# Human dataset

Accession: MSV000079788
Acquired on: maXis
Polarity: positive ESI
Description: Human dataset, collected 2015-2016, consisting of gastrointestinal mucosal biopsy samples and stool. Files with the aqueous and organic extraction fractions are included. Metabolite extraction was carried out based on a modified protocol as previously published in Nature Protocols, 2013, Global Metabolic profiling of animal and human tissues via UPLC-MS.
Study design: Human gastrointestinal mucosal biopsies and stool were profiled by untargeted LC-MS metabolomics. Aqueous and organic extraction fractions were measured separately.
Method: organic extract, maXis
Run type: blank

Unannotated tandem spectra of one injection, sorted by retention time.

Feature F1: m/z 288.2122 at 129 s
m/z  intensità
227.169  100
106.072  83
270.205  24
228.171  23
249.196  18
137.088  17
226.184  9
288.211  7
107.076  7
109.085  5
185.130  5
95.072  5
226.218  5
271.208  4
105.057  4
271.127  4
161.049  3
123.102  3

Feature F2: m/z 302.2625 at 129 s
m/z  intensità
202.096  100
302.260  98
282.237  67
173.108  63
161.071  57
105.055  52
123.097  50
234.189  49
107.073  48
119.069  47
145.079  47
216.110  46
300.228  44
107.035  41
245.119  41
284.255  41
160.065  39
286.186  38

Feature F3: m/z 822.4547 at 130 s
m/z  intensità
133.067  100
177.086  65
822.453  44
215.168  29
171.149  28
221.105  17
259.187  15
117.074  11
805.427  11
175.071  11
127.130  10
265.125  9
178.088  9
131.050  8
201.009  8
309.145  7
806.430  7
161.093  5

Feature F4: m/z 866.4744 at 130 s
m/z  intensità
133.067  100
866.474  81
177.086  77
215.168  38
171.148  35
849.452  23
259.187  22
221.105  22
127.130  16
265.125  13
309.143  13
175.070  12
161.093  11
353.162  10
117.073  9
172.153  9
261.058  8
113.042  8

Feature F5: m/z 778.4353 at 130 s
m/z  intensità
133.067  100
177.086  70
778.435  49
215.168  27
171.149  24
259.188  21
761.409  18
221.105  17
127.129  15
117.074  14
175.070  13
265.126  10
161.093  9
762.413  9
309.145  8
131.051  8
178.089  7
134.070  6

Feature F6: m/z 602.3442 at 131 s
m/z  intensità
133.064  100
177.082  61
171.145  29
215.164  26
585.319  21
221.099  17
259.183  16
602.342  13
459.200  11
127.128  11
117.071  11
586.320  8
134.066  7
265.119  7
178.086  7
172.148  5
175.067  5
131.048  4

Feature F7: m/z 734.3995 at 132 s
m/z  intensità
731.327  100
133.063  56
732.333  50
177.082  42
171.146  27
734.398  21
117.071  19
215.164  13
221.102  9
717.373  9
175.068  9
127.125  9
259.183  9
265.117  7
131.048  6
309.139  5
175.102  5
161.089  4

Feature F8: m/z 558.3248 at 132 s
m/z  intensità
133.064  100
177.082  64
171.145  24
215.163  20
541.301  19
259.182  13
221.100  13
415.183  11
127.127  9
134.067  9
117.072  7
558.324  7
178.086  7
542.301  6
265.117  6
131.048  4
283.126  4
175.067  4

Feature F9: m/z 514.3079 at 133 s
m/z  intensità
133.064  100
177.082  54
171.145  21
215.163  15
497.283  15
371.163  13
259.181  11
117.071  10
134.067  9
221.101  8
127.126  8
178.086  7
327.145  5
89.046  4
239.108  4
283.127  4
265.120  4
514.304  3

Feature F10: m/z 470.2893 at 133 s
m/z  intensità
133.064  100
177.082  60
327.144  28
171.146  20
215.164  14
453.262  12
259.181  10
221.100  10
239.108  10
283.126  8
117.071  7
127.126  7
195.088  6
134.066  6
89.045  5
178.084  4
454.266  4
175.067  4

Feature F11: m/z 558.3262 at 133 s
m/z  intensità
133.064  100
556.257  71
177.082  68
555.254  66
215.163  16
171.145  16
541.302  15
221.100  15
415.183  9
127.126  9
259.183  9
175.066  8
134.068  8
178.085  7
265.117  7
161.090  6
327.144  6
416.186  6

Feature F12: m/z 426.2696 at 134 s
m/z  intensità
133.064  100
177.082  55
283.127  33
215.165  20
409.244  18
239.108  17
171.146  14
195.089  11
134.067  8
117.071  7
259.181  7
151.070  6
127.125  5
221.100  5
365.227  5
178.084  5
284.129  4
410.247  4

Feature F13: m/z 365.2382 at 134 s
m/z  intensità
199.141  100
133.067  18
321.246  18
200.143  15
347.294  14
345.272  12
363.253  11
260.200  10
117.072  9
305.235  9
150.034  8
160.947  8
127.031  8
195.094  8
346.225  7
164.102  7
177.133  7
320.161  7

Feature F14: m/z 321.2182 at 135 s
m/z  intensità
199.141  100
305.250  52
200.143  23
306.257  20
305.218  18
248.201  15
142.139  14
135.062  13
195.094  12
95.046  11
319.253  11
305.169  10
146.941  10
221.118  9
207.926  9
163.893  9
268.277  9
107.070  9

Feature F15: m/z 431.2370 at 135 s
m/z  intensità
431.237  100
133.068  13
177.088  13
429.194  12
289.118  9
144.057  9
231.051  7
333.143  6
265.033  5
419.163  5
189.016  4
429.707  4
233.033  4
149.111  4
221.107  3
178.090  3
166.066  3
375.147  3

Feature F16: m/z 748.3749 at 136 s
m/z  intensità
133.057  100
177.073  69
748.373  44
229.165  24
185.148  24
731.350  18
221.089  16
273.182  15
141.133  13
117.065  10
265.105  9
732.352  9
134.060  8
175.057  7
178.076  7
309.121  6
131.042  6
161.081  6

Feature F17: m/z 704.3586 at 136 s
m/z  intensità
133.057  100
177.073  71
704.357  36
229.165  28
185.149  20
221.089  18
687.333  16
273.181  15
141.132  15
117.065  10
265.104  8
688.335  8
134.060  7
178.076  7
175.057  7
161.081  6
131.042  6
547.207  6

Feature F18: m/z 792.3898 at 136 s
m/z  intensità
133.057  100
177.073  68
789.319  67
790.322  53
792.387  43
117.065  22
229.165  20
221.088  18
141.132  17
185.148  17
775.365  14
273.180  14
131.040  13
265.103  12
134.060  11
175.058  11
776.370  10
178.078  9

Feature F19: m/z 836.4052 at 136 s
m/z  intensità
833.333  100
834.337  93
133.056  48
177.071  22
836.407  20
141.133  11
229.166  9
185.148  8
819.388  8
273.181  8
221.086  8
265.106  7
665.294  6
131.042  6
135.072  5
213.136  5
134.058  5
117.062  5

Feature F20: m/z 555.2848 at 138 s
m/z  intensità
133.056  100
177.072  53
213.137  38
185.147  21
229.164  13
273.178  11
371.146  10
221.089  10
141.133  9
511.265  9
214.139  8
134.061  8
512.274  7
161.009  7
553.201  6
552.223  6
117.064  6
178.077  6

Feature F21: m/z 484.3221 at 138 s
m/z  intensità
133.069  100
177.089  65
327.159  29
185.166  20
467.297  15
229.186  15
221.110  11
283.139  9
141.145  9
178.091  8
273.206  7
468.296  6
481.249  6
134.072  6
328.161  5
195.098  5
239.118  4
117.076  4

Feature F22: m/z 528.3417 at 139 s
m/z  intensità
133.069  100
177.089  75
525.269  69
526.272  40
371.179  22
511.315  18
185.166  18
229.186  16
273.205  10
327.156  10
178.093  10
141.146  8
117.077  8
134.072  8
221.110  7
283.136  7
239.113  5
372.179  5

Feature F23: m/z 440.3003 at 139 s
m/z  intensità
133.069  100
177.089  55
283.137  40
239.116  15
185.165  15
195.097  14
229.184  10
423.275  10
141.144  9
284.141  6
134.071  6
424.279  6
151.076  6
117.076  5
221.110  5
273.204  5
102.055  3

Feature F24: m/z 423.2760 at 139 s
m/z  intensità
213.156  100
133.069  74
177.089  36
139.014  21
251.009  18
183.033  17
206.989  16
206.040  16
239.116  15
161.025  15
214.163  13
148.019  12
162.968  11
178.093  11
295.027  11
140.013  10
138.013  10
339.047  9

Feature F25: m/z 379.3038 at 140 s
m/z  intensità
213.184  100
133.085  25
251.043  25
214.187  22
207.015  18
140.028  17
161.045  13
339.093  12
295.064  12
361.354  11
249.042  11
177.112  8
162.988  8
297.061  8
253.036  8
184.056  8
205.007  7
209.009  7

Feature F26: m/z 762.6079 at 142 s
m/z  intensità
759.536  100
760.539  66
133.095  23
177.123  18
762.604  7
760.631  5
155.190  5
745.571  5
161.127  4
713.439  4
287.278  4
223.165  3
117.098  3
219.140  3
253.054  3

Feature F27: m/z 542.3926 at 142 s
m/z  intensità
133.078  100
177.101  66
525.363  23
155.169  22
243.216  20
199.192  19
371.202  19
221.124  13
287.239  13
117.084  7
134.081  7
327.179  6
178.104  5
283.155  5
542.391  5
526.367  5
265.148  4
372.206  4

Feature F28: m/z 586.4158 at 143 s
m/z  intensità
133.078  100
177.101  66
243.215  16
569.387  15
415.225  14
155.170  13
221.124  13
199.193  13
583.341  12
586.413  11
134.080  10
287.238  10
584.344  8
570.391  6
117.084  6
371.201  6
178.103  5
265.147  5

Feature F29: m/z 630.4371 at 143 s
m/z  intensità
627.365  100
628.368  85
133.077  70
177.100  51
221.123  18
459.246  15
155.169  13
287.239  12
613.411  11
199.193  10
265.149  9
630.435  9
117.084  8
175.086  7
134.080  7
614.416  6
215.170  5
371.203  5

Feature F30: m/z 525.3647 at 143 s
m/z  intensità
133.078  100
177.100  60
481.342  20
199.192  16
155.168  14
327.180  12
243.216  11
221.124  9
134.080  8
287.240  7
117.084  6
282.157  6
239.133  5
482.342  5
113.125  5
89.056  5
371.204  4
437.313  4

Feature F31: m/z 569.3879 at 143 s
m/z  intensità
133.078  100
177.100  65
371.202  22
199.192  20
134.080  17
155.169  16
525.363  14
243.214  14
327.179  12
437.319  10
117.085  10
195.111  9
227.186  8
175.082  8
481.336  8
287.234  8
221.123  7
265.147  7

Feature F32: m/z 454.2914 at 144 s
m/z  intensità
133.062  100
177.080  63
283.123  45
437.265  17
239.104  16
243.187  15
195.087  14
199.169  13
155.151  12
134.066  7
221.097  6
284.127  6
178.083  6
287.204  6
117.070  5
438.270  4
151.070  4
89.044  3

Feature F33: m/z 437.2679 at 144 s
m/z  intensità
133.061  100
177.080  49
239.105  19
195.086  16
199.170  12
283.122  11
393.246  10
134.065  9
155.151  8
151.068  7
117.069  6
227.160  6
89.044  6
178.082  5
120.063  4
238.105  4
111.094  3
206.981  3

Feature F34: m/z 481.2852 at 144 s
m/z  intensità
133.062  100
177.080  55
283.122  41
437.267  30
117.069  30
195.089  24
155.151  23
239.104  21
227.158  16
132.077  14
287.208  13
221.097  13
438.264  12
156.155  10
284.121  10
178.084  9
196.089  9
243.188  9

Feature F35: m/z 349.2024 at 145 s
m/z  intensità
195.069  100
133.051  94
151.056  45
276.197  41
177.065  29
97.077  27
347.245  22
277.195  20
333.192  18
282.964  17
107.042  17
89.037  16
155.138  13
195.004  13
233.093  13
206.964  12
175.005  12
339.140  11

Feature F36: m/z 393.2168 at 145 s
m/z  intensità
133.050  100
195.070  38
375.273  37
239.084  28
151.056  23
376.281  22
155.139  16
177.067  15
227.140  13
144.979  11
167.072  11
274.182  11
196.070  10
349.253  8
206.957  8
377.272  8
349.209  8
391.212  8

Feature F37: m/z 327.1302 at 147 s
m/z  intensità
327.130  100
268.200  12
269.204  3
325.124  1
270.205  1
283.162  1
153.998  1
169.043  1
201.084  1
218.017  1
250.945  1
98.923  1
162.908  1
287.134  1
235.806  1
67.068  1
131.043  1
158.868  1

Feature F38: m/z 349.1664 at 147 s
m/z  intensità
347.218  100
133.037  99
162.907  52
187.041  45
347.035  43
199.099  39
331.195  38
277.152  37
94.039  33
199.930  33
160.916  32
195.054  31
148.059  30
169.016  30
276.169  30
142.967  30
307.074  29
181.162  28

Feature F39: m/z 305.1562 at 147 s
m/z  intensità
148.969  100
303.081  82
121.043  72
218.110  71
212.158  70
135.051  69
133.039  63
303.174  59
151.041  59
162.925  59
179.090  53
136.998  51
109.059  50
303.148  50
203.089  48
178.931  48
229.070  47
95.026  46

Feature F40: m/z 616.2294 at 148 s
m/z  intensità
371.097  100
133.040  80
177.051  51
372.100  18
169.136  18
221.060  13
327.085  11
616.230  11
283.077  10
149.081  9
229.119  8
335.008  7
339.132  7
178.053  6
431.077  6
265.072  6
193.023  5
134.042  4

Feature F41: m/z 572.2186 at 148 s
m/z  intensità
327.087  100
133.040  57
177.051  41
328.090  17
283.074  11
221.061  10
239.066  8
169.135  8
134.042  7
149.080  7
113.092  6
229.118  5
387.070  4
195.055  4
572.217  4
409.043  4
178.054  4
148.972  4

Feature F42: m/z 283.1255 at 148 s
m/z  intensità
135.070  100
150.974  94
95.054  78
149.081  73
148.973  64
121.059  59
139.063  54
107.050  50
93.038  46
108.051  46
97.033  42
105.033  40
153.073  40
136.073  39
163.090  38
111.044  38
91.023  32
125.051  30

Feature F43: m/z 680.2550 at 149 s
m/z  intensità
677.206  100
678.208  74
149.081  37
121.059  16
133.040  15
107.049  14
511.032  12
189.099  9
147.067  9
207.103  8
117.049  8
177.049  8
513.044  7
105.033  7
150.086  7
93.041  7
283.075  6
323.095  6

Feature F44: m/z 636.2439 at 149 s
m/z  intensità
149.081  100
633.194  65
634.198  36
189.097  21
373.055  21
133.040  21
93.039  20
121.060  19
107.048  19
467.029  18
636.247  18
91.023  16
207.102  15
355.058  15
337.063  13
150.085  12
163.090  12
633.113  12

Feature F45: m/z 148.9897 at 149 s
m/z  intensità
148.990  100
121.001  31
123.932  15
93.011  14
94.017  11
99.993  10
105.936  10
133.931  10
93.048  9
85.034  8
95.064  8
122.002  7
128.937  5
111.026  5
119.057  4
108.051  4

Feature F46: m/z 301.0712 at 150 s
m/z  intensità
95.063  100
299.280  92
109.076  91
123.090  80
301.072  44
121.071  36
136.045  34
159.079  32
155.049  29
146.063  27
286.109  26
120.050  26
298.270  26
147.083  24
150.103  23
220.903  23
139.077  22
281.179  22

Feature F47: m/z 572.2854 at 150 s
m/z  intensità
327.124  100
133.055  94
177.071  60
229.144  33
169.155  21
148.989  20
283.106  18
221.087  14
328.129  12
147.083  11
113.107  11
345.016  11
239.092  10
409.093  10
230.149  10
134.059  9
178.073  9
297.170  9

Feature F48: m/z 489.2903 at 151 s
m/z  intensità
321.114  100
489.290  71
322.117  14
323.113  5
487.325  5

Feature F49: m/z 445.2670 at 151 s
m/z  intensità
277.091  100
445.267  51
278.093  10
279.088  5

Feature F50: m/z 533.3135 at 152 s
m/z  intensità
531.316  100
533.315  85
365.137  43
366.140  7

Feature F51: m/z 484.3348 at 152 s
m/z  intensità
239.133  100
133.078  67
177.100  32
151.085  31
149.121  21
169.184  18
283.156  16
321.111  16
240.138  16
257.028  16
195.108  15
229.183  15
134.083  14
424.353  13
437.316  12
317.029  12
427.273  12
185.105  10

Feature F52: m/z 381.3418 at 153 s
m/z  intensità
381.341  100
111.042  18
129.052  14
363.331  11
127.037  11
365.308  8
145.049  7
347.298  5
364.331  5
305.303  4
95.010  4
113.020  4
345.282  3
130.055  3
131.032  2
366.308  2
97.007  2
361.311  2

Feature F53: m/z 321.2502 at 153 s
m/z  intensità
319.325  100
149.028  65
321.247  60
109.078  32
98.987  31
265.151  29
147.118  27
319.148  26
201.170  25
303.154  25
198.140  24
134.179  24
304.237  24
319.187  23
131.096  22
176.152  22
201.101  22
161.100  22

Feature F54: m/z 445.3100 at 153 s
m/z  intensità
443.312  100
445.313  22
277.117  15
149.138  4

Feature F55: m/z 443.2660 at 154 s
m/z  intensità
443.266  100
277.087  6
441.286  2
397.263  1
238.951  1
107.078  1
149.122  1
384.331  1
93.062  1
312.277  1
327.229  1
257.960  1
277.050  1
160.084  1
229.161  1
121.093  1
415.264  1

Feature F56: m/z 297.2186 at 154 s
m/z  intensità
297.218  100
95.080  50
109.095  48
107.079  39
149.123  38
147.107  32
133.093  31
161.120  30
105.062  29
121.092  29
163.143  25
119.078  24
111.074  24
93.063  22
135.107  20
137.086  19
213.097  18
131.075  17

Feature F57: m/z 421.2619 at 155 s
m/z  intensità
421.261  100
419.247  13
403.373  12
238.947  6
256.960  6
255.214  4
404.377  4
252.965  4
419.364  4
309.179  3
402.295  3
270.986  3
133.078  3
95.081  3
109.068  3
265.117  3
274.972  3
177.101  3

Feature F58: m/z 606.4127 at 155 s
m/z  intensità
149.122  100
189.150  26
147.105  23
107.077  20
133.077  20
121.095  18
161.120  17
321.215  15
119.078  14
603.374  14
147.040  12
93.064  12
201.150  12
437.151  12
145.057  11
150.125  11
604.453  9
365.169  9

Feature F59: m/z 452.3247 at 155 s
m/z  intensità
195.108  100
133.078  42
121.068  28
177.100  23
255.211  22
394.380  21
175.085  20
357.202  19
247.119  17
117.048  17
437.322  17
349.265  17
182.141  17
450.418  16
206.998  16
169.088  16
196.109  16
131.061  15

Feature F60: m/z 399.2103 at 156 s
m/z  intensità
399.210  100
311.246  18
312.249  4
296.247  3
397.239  3
115.945  3
287.082  2
117.942  2
149.109  2
283.219  2
233.044  2
348.945  2
194.968  2
98.948  2
114.074  1
297.250  1
118.952  1
119.069  1

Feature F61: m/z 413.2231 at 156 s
m/z  intensità
413.222  100
233.045  13
411.236  7
261.036  4
149.109  3
311.246  3
160.074  3
234.044  2
107.067  2
290.171  2
93.057  2
151.073  2
207.145  2
249.036  2
327.203  2
108.064  2
283.191  2
137.110  1

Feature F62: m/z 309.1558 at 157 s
m/z  intensità
149.000  100
307.261  100
150.006  45
111.066  45
152.980  39
147.092  37
307.312  36
149.018  36
269.953  35
184.984  33
307.179  33
181.137  33
185.058  33
251.095  31
98.044  30
113.055  30
167.008  29
184.043  29

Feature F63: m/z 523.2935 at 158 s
m/z  intensità
523.292  100
521.277  26
269.214  17
215.063  14
177.088  9
133.069  7
197.005  7
399.252  7
297.123  7
147.098  7
313.246  7
223.036  7
504.294  6
476.117  6
520.389  6
399.080  6
195.097  6
341.257  6

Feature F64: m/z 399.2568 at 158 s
m/z  intensità
399.256  100
311.254  26
312.258  6
335.250  4
233.053  4
296.257  4
309.239  4
135.102  3
315.114  3
142.102  2
123.065  2
95.074  2
397.251  2
283.227  2
205.169  2
134.082  2
148.094  2
229.165  2

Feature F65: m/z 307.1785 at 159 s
m/z  intensità
121.001  100
136.994  66
152.987  23
118.985  18
170.995  14
122.001  13
155.002  12
205.085  8
137.994  8
104.972  7
122.997  6
223.094  5
138.991  4
153.986  3
122.979  3
119.985  3

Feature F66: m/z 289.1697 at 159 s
m/z  intensità
121.001  100
136.994  77
152.987  42
118.985  22
104.971  21
170.996  19
155.001  12
122.001  11
137.994  11
122.981  8
138.991  7
138.973  7
122.998  5
153.987  5
119.986  5

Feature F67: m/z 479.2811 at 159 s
m/z  intensità
479.280  100
477.266  49
326.147  11
263.114  10
264.111  5
459.305  5
326.652  4
254.109  4
321.258  4
232.056  4
254.223  4
156.158  4
137.120  4
99.033  4
124.071  4
149.115  3
248.955  3
283.147  3

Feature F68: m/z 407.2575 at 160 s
m/z  intensità
407.257  100
295.138  11
281.158  9
405.275  3
149.015  2
296.141  2
282.166  2
113.093  1
297.150  1
405.362  1
111.037  1
123.075  1
150.020  1
195.117  1
405.187  1
161.121  1
251.034  1
333.319  1

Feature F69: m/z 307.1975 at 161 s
m/z  intensità
121.008  100
137.002  57
152.996  25
118.993  20
155.011  15
122.008  14
171.006  11
305.141  10
104.978  8
221.090  7
138.002  6
138.981  6
205.096  5
239.099  5
172.008  4
156.014  4
305.231  4
223.110  3

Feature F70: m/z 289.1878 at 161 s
m/z  intensità
121.009  100
161.053  96
137.003  64
152.996  45
133.059  34
104.977  31
118.993  30
138.984  20
138.000  18
287.223  17
139.000  15
179.063  15
264.252  12
171.007  12
105.978  11
122.989  10
123.006  10
123.077  9

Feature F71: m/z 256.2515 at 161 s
m/z  intensità
256.252  100
254.179  61
120.075  55
196.102  30
170.088  20
133.045  12
211.121  9
121.078  9
178.983  8
116.966  8
130.115  8
167.076  8
144.132  8
103.050  8
102.087  8
109.096  7
239.170  7
135.100  7

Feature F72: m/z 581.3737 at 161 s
m/z  intensità
581.374  100
579.354  2
149.126  2
457.324  2
133.080  2
150.132  2
197.021  2
177.103  2
147.109  2
169.144  1
283.244  1
107.080  1
282.270  1
578.360  1
501.350  1
154.114  1
579.475  1
135.113  1

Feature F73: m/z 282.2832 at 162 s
m/z  intensità
240.273  100
95.088  97
107.087  93
111.082  63
142.122  59
91.056  55
135.120  55
114.093  54
157.102  51
159.120  51
97.069  50
198.220  49
185.008  47
149.136  47
171.079  46
121.105  45
163.151  44
137.134  44

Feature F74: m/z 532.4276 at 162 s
m/z  intensità
149.135  100
189.166  24
107.088  24
121.103  22
147.119  19
150.139  15
93.071  13
365.162  8
91.056  7
529.366  6
207.176  5
105.072  5
133.102  5
190.170  4
175.135  4
135.120  4
119.087  4
117.094  4
